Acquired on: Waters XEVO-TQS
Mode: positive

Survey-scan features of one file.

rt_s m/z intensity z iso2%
348 514.057 8.9e7 - -
354 513.993 7.9e7 - -
354 331.619 4.0e7 - -
367 513.801 3.1e7 - -
418 757.739 1.8e7 - -
446 117.857 2.0e7 - -
452 150.189 2.9e7 - -
456 149.996 3.1e7 - -
456 150.253 3.1e7 - -
456 150.317 2.8e7 - -
456 149.804 2.7e7 - -
465 117.921 2.1e7 - -
465 117.793 1.9e7 - -
468 118.241 2.5e7 - -
468 117.985 2.4e7 - -
468 118.049 2.3e7 - -
468 118.177 2.3e7 - -
468 118.113 2.2e7 - -
468 118.305 1.9e7 - -
488 191.995 6.2e7 - -
488 192.123 5.6e7 - -
488 191.803 4.9e7 - -
492 240.074 1.2e8 - -
492 240.138 1.2e8 - -
492 240.010 1.2e8 - -
492 239.882 1.2e8 - -
492 239.946 1.2e8 - -
492 239.818 1.2e8 - -
492 240.202 1.1e8 - -
492 240.266 9.9e7 - -
492 240.330 7.3e7 - -
492 240.394 4.5e7 - -
492 240.458 2.4e7 - -
498 534.157 2.2e7 - -
498 534.093 2.0e7 - -
498 578.004 2.0e7 - -
498 534.029 2.0e7 - -
498 489.925 1.9e7 - -
498 621.914 1.9e7 - -
498 622.170 1.9e7 - -
498 622.042 1.9e7 - -
498 621.978 1.8e7 - -
501 578.260 2.2e7 - -
501 622.298 2.0e7 - -
501 533.837 1.9e7 - -
501 621.850 1.8e7 - -
504 534.285 2.3e7 - -
504 149.676 2.1e7 - -
504 533.901 2.0e7 - -
504 622.106 2.0e7 - -
507 149.868 3.1e7 - -
507 577.940 2.4e7 - -
507 578.196 2.1e7 - -
507 578.132 2.0e7 - -
510 578.324 2.2e7 - -
510 577.876 2.1e7 - -
510 578.068 2.0e7 - -
510 578.388 2.0e7 - -
510 490.309 1.8e7 - -
510 666.208 1.8e7 - -
510 666.144 1.8e7 - -
514 534.349 2.0e7 - -
520 533.965 2.0e7 - -
520 622.234 1.9e7 - -
523 149.932 2.8e7 - -
533 534.221 2.3e7 - -
536 150.060 3.0e7 - -
536 149.740 2.4e7 - -
539 150.125 2.8e7 - -
539 150.381 2.1e7 - -
558 684.066 4.2e7 - -
558 684.387 3.6e7 - -
558 683.554 3.5e7 - -
558 684.963 3.3e7 - -
558 684.514 3.3e7 - -
558 684.771 3.1e7 - -
558 683.490 3.0e7 - -
558 684.835 2.7e7 - -
558 685.795 2.7e7 - -
558 685.923 2.5e7 - -
558 685.731 2.4e7 - -
558 686.307 1.9e7 - -
561 757.995 6.9e7 - -
561 758.059 6.7e7 - -
561 758.379 6.0e7 - -
561 758.443 5.6e7 - -
561 758.251 5.6e7 - -
561 758.827 5.4e7 - -
561 757.547 5.2e7 - -
561 759.019 5.1e7 - -
561 758.891 5.0e7 - -
561 758.699 5.0e7 - -
561 759.595 4.4e7 - -
561 760.043 4.3e7 - -
561 759.659 4.3e7 - -
561 760.107 4.1e7 - -
561 759.531 4.1e7 - -
561 760.171 3.8e7 - -
561 760.235 3.7e7 - -
561 757.419 3.3e7 - -
